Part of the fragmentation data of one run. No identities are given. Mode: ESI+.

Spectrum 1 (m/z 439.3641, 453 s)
[439.362, 999]
[158.090, 103]
[175.113, 82]
[422.345, 75]
[380.316, 66]
[240.098, 47]
[398.750, 31]
[179.168, 30]
[437.326, 27]
[179.142, 26]
[269.163, 26]
[396.898, 26]
[95.088, 23]
[393.281, 23]
[116.075, 22]
[234.039, 22]
[283.215, 21]
[331.217, 21]
[131.087, 20]
[339.219, 20]
[95.060, 19]
[115.086, 19]
[133.102, 19]
[159.098, 19]
[210.966, 19]
[223.011, 19]
[392.874, 19]
[423.350, 18]
[197.084, 18]
[160.079, 17]
[403.249, 17]
[178.031, 14]
[256.983, 14]
[340.229, 14]
[381.968, 14]
[112.090, 13]

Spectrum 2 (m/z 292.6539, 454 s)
[240.101, 999]
[184.071, 377]
[136.936, 361]
[216.979, 309]
[241.105, 235]
[172.946, 220]
[190.969, 173]
[137.129, 141]
[238.049, 141]
[229.106, 136]
[246.995, 136]
[225.064, 125]
[112.990, 120]
[125.002, 120]
[167.043, 120]
[258.042, 120]
[287.151, 120]
[244.948, 115]
[235.150, 110]
[154.942, 105]
[185.086, 105]
[237.955, 105]
[210.950, 94]
[216.949, 89]

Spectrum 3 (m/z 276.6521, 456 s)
[176.051, 999]
[147.108, 975]
[130.029, 877]
[198.966, 877]
[112.991, 853]
[186.075, 779]
[228.982, 731]
[149.012, 682]
[188.915, 609]
[274.025, 609]
[240.030, 585]
[273.001, 585]
[167.049, 560]
[210.965, 560]
[216.093, 560]
[246.028, 560]
[213.933, 536]
[255.997, 512]
[181.957, 487]
[226.009, 487]
[240.950, 463]
[257.190, 463]
[140.150, 439]
[167.023, 439]
[185.075, 439]
[197.931, 439]
[254.951, 390]

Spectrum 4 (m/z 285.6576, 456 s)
[277.155, 999]
[184.074, 679]
[104.106, 425]
[162.945, 387]
[240.097, 382]
[228.971, 282]
[136.930, 253]
[192.953, 234]
[263.113, 210]
[118.923, 205]
[260.747, 205]
[158.041, 201]
[268.088, 196]
[131.004, 191]
[172.952, 191]
[264.968, 182]
[180.950, 172]
[276.807, 158]
[276.860, 158]
[276.892, 158]
[254.988, 153]
[81.073, 148]
[265.133, 139]
[275.138, 139]
[111.083, 134]
[268.130, 134]
[112.990, 129]
[249.187, 129]
[167.046, 124]
[244.016, 124]
[283.089, 120]
[280.898, 115]

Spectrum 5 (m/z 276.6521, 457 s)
[184.072, 999]
[104.109, 405]
[131.002, 400]
[139.032, 339]
[167.043, 294]
[268.147, 244]
[237.995, 222]
[168.982, 211]
[162.829, 200]
[118.920, 178]
[124.090, 178]
[136.930, 166]
[157.176, 161]
[216.978, 155]
[242.063, 155]
[271.968, 144]
[240.094, 139]
[133.000, 128]
[149.021, 122]
[198.969, 122]
[241.102, 122]
[246.996, 122]
[252.962, 122]
[269.977, 122]
[124.997, 117]
[238.026, 117]
[228.963, 111]
[193.016, 94]
[214.936, 89]
[268.003, 89]

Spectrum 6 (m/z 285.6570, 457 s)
[184.071, 999]
[277.157, 994]
[118.924, 414]
[198.976, 370]
[154.941, 360]
[112.995, 301]
[104.107, 269]
[236.982, 263]
[131.003, 258]
[180.957, 252]
[274.164, 242]
[86.098, 231]
[218.003, 231]
[258.043, 215]
[267.871, 210]
[167.025, 199]
[158.042, 183]
[276.754, 172]
[223.004, 166]
[276.864, 166]
[254.997, 161]
[276.717, 156]
[275.825, 150]
[162.946, 140]
[268.143, 140]
[275.979, 140]
[83.090, 134]
[276.173, 134]
[276.810, 134]

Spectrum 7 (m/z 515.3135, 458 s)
[459.248, 999]
[515.314, 810]
[104.108, 614]
[313.273, 170]
[460.252, 160]
[146.982, 139]
[86.098, 84]
[478.330, 82]
[180.958, 46]
[184.073, 45]
[105.112, 30]
[415.225, 28]
[479.337, 27]
[314.277, 24]
[449.192, 21]
[278.937, 21]

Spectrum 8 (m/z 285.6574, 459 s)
[184.077, 999]
[268.153, 664]
[112.990, 530]
[167.019, 493]
[181.024, 445]
[276.833, 347]
[198.970, 335]
[276.198, 335]
[162.947, 329]
[167.044, 317]
[104.110, 274]
[192.962, 268]
[210.969, 262]
[277.151, 256]
[86.105, 238]
[125.000, 225]
[174.959, 195]
[270.044, 195]
[138.935, 189]
[136.933, 183]
[139.033, 183]
[137.130, 177]
[240.050, 177]
[280.768, 177]
[269.220, 171]
[86.095, 165]
[105.114, 165]
[243.996, 165]
[176.056, 158]
[258.043, 158]
[154.942, 152]
[265.134, 152]
[262.035, 146]
[276.075, 140]
[118.921, 128]
[236.988, 128]

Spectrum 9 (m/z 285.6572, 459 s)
[268.298, 999]
[184.075, 899]
[277.153, 852]
[267.836, 511]
[95.088, 388]
[276.884, 317]
[86.100, 300]
[268.151, 253]
[210.968, 241]
[125.001, 235]
[228.984, 229]
[165.070, 217]
[131.005, 206]
[167.046, 200]
[224.110, 200]
[277.733, 200]
[267.888, 188]
[276.850, 188]
[155.089, 176]
[273.732, 176]
[244.023, 170]
[246.984, 170]
[247.113, 170]
[190.961, 165]
[240.033, 159]
[112.992, 153]
[184.036, 153]
[113.136, 147]
[256.130, 147]
[257.989, 147]
[119.003, 141]

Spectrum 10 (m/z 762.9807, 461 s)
[104.107, 999]
[518.319, 990]
[762.981, 883]
[459.249, 412]
[515.312, 380]
[184.072, 335]
[496.346, 286]
[519.323, 254]
[479.335, 192]
[478.333, 184]
[460.245, 175]
[515.821, 175]
[555.177, 164]
[486.281, 156]
[313.270, 149]
[359.182, 137]
[180.955, 124]
[339.296, 109]
[522.356, 107]
[516.329, 98]
[544.335, 98]
[662.300, 96]
[105.111, 92]
[162.943, 92]
[199.116, 92]
[500.486, 87]
[437.214, 83]
[540.306, 79]
[658.275, 79]
[425.155, 75]
[523.369, 73]
[206.061, 70]
[497.343, 70]
[544.233, 70]
[118.923, 68]
[355.268, 68]

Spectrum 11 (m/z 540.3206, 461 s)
[540.318, 999]
[146.982, 540]
[184.072, 540]
[339.288, 377]
[104.108, 369]
[485.260, 216]
[124.999, 148]
[240.101, 130]
[313.271, 91]
[147.986, 72]
[496.345, 69]
[499.214, 66]
[339.219, 62]
[486.266, 62]
[529.290, 56]
[395.778, 55]
[277.227, 53]
[496.312, 53]
[109.098, 50]
[134.104, 50]
[254.022, 49]
[240.062, 47]
[329.224, 47]
[442.506, 47]
[360.975, 46]
[411.210, 46]
[499.145, 46]
[510.498, 45]
[363.207, 43]
[482.729, 43]
[507.502, 43]
[299.101, 42]
[254.305, 40]
[283.269, 40]
[404.234, 40]
[511.310, 40]

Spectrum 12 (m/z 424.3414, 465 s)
[424.339, 999]
[85.031, 164]
[109.103, 50]
[290.169, 34]
[365.274, 32]
[339.215, 26]
[97.999, 25]
[161.134, 23]
[360.667, 23]
[329.156, 22]
[81.071, 22]
[167.098, 20]
[184.066, 20]
[271.240, 20]
[274.124, 20]
[284.731, 20]
[400.260, 19]
[404.728, 19]
[106.111, 18]
[240.096, 18]
[391.286, 18]
[162.959, 18]
[281.148, 18]
[293.337, 18]
[309.160, 18]
[331.205, 17]
[149.087, 16]
[125.095, 16]
[144.105, 16]
[422.693, 16]
[217.200, 15]
[86.033, 15]
[154.942, 15]
[255.159, 14]
[321.215, 14]
[347.154, 14]

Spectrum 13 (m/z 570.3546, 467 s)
[570.352, 999]
[184.072, 983]
[568.336, 181]
[509.262, 171]
[124.999, 165]
[104.108, 154]
[185.077, 113]
[552.356, 69]
[86.097, 55]
[553.354, 39]
[387.299, 35]
[426.739, 35]
[567.381, 35]
[98.984, 33]
[228.004, 31]
[310.919, 31]
[456.273, 31]
[240.107, 30]
[280.153, 29]
[131.093, 28]
[142.944, 28]
[192.978, 28]
[239.245, 28]
[363.115, 28]
[187.037, 27]
[353.197, 27]
[542.304, 26]
[555.008, 26]
[119.085, 24]
[191.958, 24]
[146.980, 22]
[237.143, 22]
[387.267, 22]
[475.211, 22]
[527.003, 22]
[552.293, 22]

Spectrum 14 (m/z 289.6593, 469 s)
[184.075, 999]
[269.079, 467]
[266.254, 456]
[277.144, 358]
[81.072, 337]
[175.114, 337]
[207.942, 315]
[154.003, 304]
[167.024, 304]
[214.943, 304]
[151.968, 293]
[159.045, 293]
[255.996, 293]
[276.733, 293]
[118.922, 261]
[192.111, 261]
[252.004, 261]
[127.069, 250]
[145.088, 250]
[246.985, 250]
[265.245, 250]
[125.000, 239]
[240.834, 239]
[268.131, 239]
[112.993, 228]
[196.982, 228]

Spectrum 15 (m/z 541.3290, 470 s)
[485.263, 999]
[104.108, 558]
[541.331, 514]
[146.981, 266]
[339.287, 200]
[486.268, 193]
[86.098, 116]
[184.073, 97]
[504.343, 95]
[339.228, 41]
[340.292, 41]
[125.001, 39]
[485.209, 36]
[487.269, 32]
[240.096, 26]
[511.802, 26]
[395.481, 24]
[475.216, 23]
[483.296, 22]
[507.496, 21]

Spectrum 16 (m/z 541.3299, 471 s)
[485.263, 999]
[541.329, 742]
[104.108, 546]
[339.290, 192]
[146.982, 160]
[486.265, 148]
[184.074, 81]
[86.099, 79]
[475.210, 50]
[504.343, 49]
[340.295, 35]
[511.786, 34]
[180.951, 31]
[339.225, 30]
[445.203, 28]
[505.349, 24]
[240.095, 24]
[501.232, 24]
[198.969, 23]
[487.276, 21]
[504.278, 21]
[105.112, 20]

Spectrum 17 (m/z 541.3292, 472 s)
[485.264, 999]
[541.327, 690]
[104.108, 572]
[486.269, 219]
[339.289, 215]
[146.982, 171]
[184.074, 161]
[86.098, 113]
[105.112, 61]
[475.209, 56]
[504.342, 49]
[164.989, 41]
[372.186, 39]
[240.105, 35]
[476.219, 32]
[340.294, 31]
[321.217, 28]
[445.188, 28]
[511.798, 27]
[498.473, 27]
[539.342, 27]
[523.347, 26]
[441.216, 26]
[118.918, 22]
[152.893, 22]
[121.103, 20]
[433.119, 20]

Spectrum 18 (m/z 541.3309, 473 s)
[485.262, 999]
[104.108, 744]
[541.331, 558]
[486.270, 156]
[339.285, 147]
[146.982, 120]
[475.207, 100]
[86.097, 71]
[180.959, 71]
[184.074, 66]
[105.111, 56]
[504.338, 46]
[372.190, 45]
[198.969, 44]
[498.502, 43]
[339.225, 41]
[162.948, 38]
[506.335, 38]
[372.691, 35]
[225.060, 35]
[260.872, 35]
[327.277, 34]
[538.441, 31]
[519.214, 28]
[210.104, 28]
[151.109, 27]
[364.031, 27]
[367.169, 27]
[401.145, 27]
[505.264, 27]
[477.680, 26]
[356.102, 25]
[384.110, 25]
[246.898, 25]
[340.190, 25]
[86.077, 24]

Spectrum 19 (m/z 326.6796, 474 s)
[310.312, 999]
[290.162, 296]
[184.066, 192]
[109.104, 178]
[95.017, 175]
[281.159, 138]
[311.316, 138]
[169.040, 108]
[191.176, 108]
[280.299, 108]
[281.344, 104]
[244.025, 101]
[308.147, 98]
[325.174, 98]
[292.294, 94]
[271.139, 91]
[184.985, 84]
[275.034, 84]
[144.923, 81]
[291.169, 81]
[111.111, 77]
[248.249, 77]
[240.101, 74]
[291.255, 71]
[97.105, 67]
[281.236, 67]
[311.292, 67]
[162.953, 64]
[210.968, 61]
[228.979, 61]
[254.997, 61]
[299.259, 57]

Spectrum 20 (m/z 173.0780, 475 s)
[173.079, 999]
[96.051, 167]
[150.014, 139]
[167.947, 129]
[128.109, 115]
[131.930, 100]
[125.965, 91]
[146.163, 53]

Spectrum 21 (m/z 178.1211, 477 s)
[178.121, 999]
[119.049, 444]
[141.087, 94]
[149.012, 87]
[100.992, 76]

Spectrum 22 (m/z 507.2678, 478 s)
[507.268, 999]
[184.073, 991]
[176.994, 214]
[366.304, 176]
[104.107, 144]
[147.121, 112]
[313.271, 112]
[328.295, 110]
[314.281, 98]
[334.094, 96]
[504.352, 92]
[195.005, 90]
[365.297, 84]
[433.241, 82]
[327.293, 80]
[328.105, 80]
[221.230, 74]
[337.179, 74]
[378.094, 72]
[104.142, 70]
[300.879, 70]
[199.113, 68]
[199.148, 64]
[269.031, 64]
[396.155, 64]
[365.242, 62]
[419.705, 62]
[319.728, 60]
[505.261, 60]
[119.088, 58]
[310.967, 58]
[450.960, 58]
[87.099, 56]
[123.113, 56]
[125.000, 56]
[175.081, 56]

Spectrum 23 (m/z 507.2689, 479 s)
[507.273, 999]
[184.074, 997]
[104.108, 460]
[365.300, 211]
[176.993, 208]
[366.318, 141]
[195.004, 103]
[313.273, 103]
[492.354, 101]
[458.801, 96]
[379.207, 93]
[307.235, 91]
[504.340, 89]
[83.089, 86]
[87.104, 86]
[327.289, 86]
[337.209, 86]
[79.060, 84]
[144.101, 84]
[123.125, 81]
[136.007, 81]
[490.341, 81]
[86.099, 79]
[278.081, 77]
[504.796, 77]
[142.125, 74]
[85.031, 72]
[224.098, 72]
[140.104, 69]
[388.163, 69]
[125.000, 62]
[412.234, 62]
[332.273, 60]
[347.267, 60]
[365.108, 60]
[366.172, 60]

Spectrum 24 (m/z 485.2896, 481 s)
[313.274, 999]
[314.279, 324]
[155.012, 220]
[449.263, 164]
[482.359, 146]
[104.105, 131]
[393.243, 122]
[443.246, 119]
[467.279, 106]
[184.075, 99]
[467.261, 91]
[483.366, 84]
[135.085, 60]
[318.207, 58]
[312.140, 56]
[383.154, 56]
[466.806, 56]
[149.135, 55]
[246.987, 53]
[464.299, 51]
[348.156, 48]
[263.198, 46]
[269.230, 45]
[384.158, 45]
[136.931, 43]
[443.205, 43]
[451.553, 43]
[314.248, 41]
[429.229, 41]
[126.136, 40]
[173.019, 40]
[373.660, 40]
[135.119, 38]
[305.111, 38]
[377.079, 38]
[171.103, 36]

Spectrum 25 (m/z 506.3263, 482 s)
[184.072, 999]
[104.108, 366]
[506.322, 216]
[365.298, 124]
[125.000, 101]
[488.321, 74]
[339.287, 72]
[86.099, 47]
[327.289, 46]
[366.300, 43]
[492.355, 43]
[334.320, 37]
[351.742, 37]
[436.212, 36]
[316.060, 31]
[337.272, 31]
[339.245, 30]
[504.349, 28]
[123.083, 26]
[235.204, 26]
[489.288, 25]
[99.956, 24]
[105.108, 24]
[136.930, 24]
[171.111, 23]
[213.147, 23]
[469.113, 23]
[143.066, 22]
[200.072, 22]
[336.104, 22]
[433.266, 22]
[172.179, 21]
[271.129, 21]
[195.016, 20]
[211.966, 20]
[245.163, 20]

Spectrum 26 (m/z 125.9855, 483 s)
[84.962, 999]
[116.007, 187]
[120.007, 187]
[124.047, 182]
[117.977, 96]
[84.046, 55]

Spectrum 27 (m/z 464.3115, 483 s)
[464.310, 999]
[292.299, 369]
[327.286, 330]
[310.309, 220]
[155.013, 181]
[326.156, 126]
[327.119, 120]
[390.279, 120]
[118.924, 113]
[139.117, 113]
[159.059, 113]
[297.067, 110]
[370.087, 110]
[208.919, 103]
[246.982, 97]
[387.245, 97]
[404.655, 97]
[268.016, 94]
[279.082, 94]
[355.219, 94]
[137.129, 91]
[313.269, 87]
[190.964, 84]
[247.013, 84]
[311.318, 84]
[374.183, 84]
[411.273, 84]
[219.005, 81]
[417.329, 81]
[240.100, 78]
[429.331, 78]
[461.409, 78]
[125.004, 74]
[205.157, 74]
[345.238, 74]
[170.997, 71]

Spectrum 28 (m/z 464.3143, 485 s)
[464.311, 999]
[292.299, 429]
[327.278, 216]
[448.349, 179]
[369.219, 167]
[155.012, 163]
[450.303, 144]
[444.430, 140]
[448.311, 140]
[198.058, 125]
[271.262, 122]
[273.153, 122]
[446.311, 114]
[223.133, 106]
[320.668, 106]
[435.165, 106]
[83.048, 99]
[145.100, 99]
[227.103, 99]
[287.133, 99]
[297.181, 91]
[321.181, 91]
[364.318, 91]
[407.249, 91]
[201.137, 87]
[307.119, 87]
[430.227, 87]
[296.855, 84]
[363.222, 84]
[373.269, 84]
[177.086, 80]
[313.274, 80]
[378.960, 80]
[246.986, 76]
[293.242, 76]
[413.136, 76]

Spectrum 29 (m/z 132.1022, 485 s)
[132.102, 999]
[86.097, 741]
[98.019, 68]

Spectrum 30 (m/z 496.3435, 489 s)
[184.073, 999]
[496.340, 788]
[104.109, 285]
[185.070, 128]
[86.097, 96]
[239.234, 93]
[374.267, 90]
[337.207, 86]
[444.786, 86]
[188.037, 83]
[231.181, 83]
[436.281, 83]
[124.999, 80]
[184.120, 80]
[293.110, 80]
[352.108, 80]
[199.148, 77]
[221.097, 77]
[313.266, 77]
[81.074, 74]
[117.053, 70]
[135.122, 70]
[229.041, 70]
[258.114, 70]
[425.299, 70]
[167.048, 67]
[349.008, 67]
[353.315, 67]
[379.151, 67]
[475.088, 67]
[475.193, 67]
[166.064, 64]
[302.154, 64]
[397.292, 64]
[494.397, 64]
[136.088, 61]

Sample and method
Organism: Mus musculus
MS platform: maXis
Preparation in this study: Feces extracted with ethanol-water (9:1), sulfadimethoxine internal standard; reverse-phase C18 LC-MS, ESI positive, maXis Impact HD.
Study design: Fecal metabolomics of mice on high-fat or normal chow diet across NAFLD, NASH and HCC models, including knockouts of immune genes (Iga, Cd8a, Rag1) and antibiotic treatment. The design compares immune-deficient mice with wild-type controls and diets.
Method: reverse phase C18, ESI positive, maXis Impact HD
Extract: ethanol-water (9:1)
Material: feces
Health: SI, NASH, obese
Strain: C57Bl/6
Time: 11 months
Treatment: high-fat diet
Antibiotics: none
Dataset: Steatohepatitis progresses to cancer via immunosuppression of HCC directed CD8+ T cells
